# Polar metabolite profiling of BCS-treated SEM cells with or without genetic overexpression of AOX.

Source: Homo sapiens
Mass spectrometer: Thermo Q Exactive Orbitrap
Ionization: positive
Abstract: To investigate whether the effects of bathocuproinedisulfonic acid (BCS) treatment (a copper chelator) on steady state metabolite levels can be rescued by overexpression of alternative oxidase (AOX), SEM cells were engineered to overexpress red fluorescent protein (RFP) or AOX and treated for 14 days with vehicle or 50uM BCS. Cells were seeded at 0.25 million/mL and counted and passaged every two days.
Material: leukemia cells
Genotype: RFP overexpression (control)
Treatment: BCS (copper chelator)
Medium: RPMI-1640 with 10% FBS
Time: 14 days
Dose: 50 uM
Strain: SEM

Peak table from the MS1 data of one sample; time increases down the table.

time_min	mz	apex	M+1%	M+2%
7.20	154.049	7.4e4	-	-
7.20	76.088	6.8e4	-	-
7.20	129.066	6.1e4	-	-
7.20	174.076	5.2e4	-	-
7.20	160.024	5.2e4	-	-
7.20	423.970	4.8e4	-	-
7.22	75.075	4.3e5	-	-
7.22	155.010	2.9e5	-	-
7.22	644.065	1.2e5	-	-
7.22	234.096	9.1e4	-	-
7.22	152.016	9.1e4	-	-
7.22	176.992	8.3e4	-	-
7.22	218.110	7.9e4	-	-
7.22	277.136	7.5e4	-	-
7.22	463.087	6.3e4	-	-
7.22	128.034	6.0e4	-	-
7.22	325.123	5.8e4	-	-
7.22	178.035	5.1e4	-	-
7.22	202.107	4.7e4	-	-
7.22	221.091	4.2e4	-	-
7.25	636.035	3.3e5	-	-
7.25	270.073	3.3e5	-	-
7.25	442.097	2.8e5	20	-
7.25	118.084	1.1e5	-	-
7.25	424.087	1.1e5	-	-
7.25	447.053	9.8e4	-	-
7.25	141.091	4.3e4	-	-
7.27	213.123	9.8e4	-	-
7.27	779.510	7.4e4	-	-
7.27	441.101	7.2e4	-	-
7.27	142.122	7.2e4	-	-
7.27	434.332	6.3e4	-	-
7.27	233.174	5.3e4	-	-
7.27	648.457	5.2e4	-	-
7.27	253.179	4.9e4	-	-
7.27	432.053	4.8e4	-	-
7.27	758.211	4.4e4	-	-
7.30	174.997	2.1e5	-	-
7.30	122.079	1.6e5	-	-
7.30	116.036	1.3e5	-	-
7.30	175.090	7.3e4	-	-
7.30	279.092	6.8e4	-	-
7.30	451.005	5.4e4	-	-
7.30	198.112	4.1e4	-	-
7.30	94.065	4.0e4	-	-
7.30	461.205	3.6e4	-	-
7.32	157.097	2.0e5	-	-
7.32	501.388	1.4e5	-	-
7.32	176.128	8.8e4	-	-
7.32	506.345	8.6e4	-	-
7.32	487.126	8.4e4	-	-
7.32	312.113	7.9e4	-	-
7.32	358.366	7.4e4	-	-
7.32	147.091	6.5e4	-	-
7.32	186.148	6.4e4	-	-
7.32	245.124	6.3e4	-	-
7.32	368.262	6.2e4	-	-
7.32	152.070	6.2e4	-	-
7.32	164.074	6.0e4	-	-
7.32	120.090	5.3e4	-	-
7.32	98.984	5.3e4	-	-
7.32	421.320	4.9e4	-	-
7.32	179.063	4.3e4	-	-
7.32	136.105	4.3e4	-	-
7.32	185.117	4.3e4	-	-
7.32	326.252	4.1e4	-	-
7.35	327.157	2.6e5	-	-
7.35	778.508	1.3e5	-	-
7.35	101.107	1.1e5	-	-
7.35	150.127	9.9e4	-	-
7.35	231.133	8.9e4	-	-
7.35	309.039	7.5e4	-	-
7.35	207.123	6.9e4	-	-
7.35	184.180	6.8e4	-	-
7.35	297.133	6.5e4	-	-
7.35	310.229	6.1e4	-	-
7.35	191.127	5.6e4	-	-
7.35	159.112	5.4e4	-	-
7.35	235.169	5.4e4	-	-
7.35	322.293	5.2e4	-	-
7.35	294.226	5.0e4	-	-
7.35	71.085	4.7e4	-	-
7.35	297.241	4.4e4	-	-
7.35	123.091	4.2e4	-	-
7.35	315.121	4.2e4	-	-
7.35	71.084	3.9e4	-	-
7.35	168.102	3.8e4	-	-
7.35	506.255	3.7e4	-	-
7.35	163.111	3.6e4	-	-
7.37	117.067	5.2e5	6	-
7.37	366.048	2.1e5	-	-
7.37	176.091	2.0e5	-	-
7.37	158.092	1.5e5	-	-
7.37	721.500	1.2e5	-	-
7.37	219.018	9.7e4	-	-
7.37	227.054	8.5e4	-	-
7.37	244.093	7.1e4	-	-
7.37	276.106	6.4e4	-	-
7.37	246.096	6.1e4	-	-
7.37	359.252	6.1e4	-	-
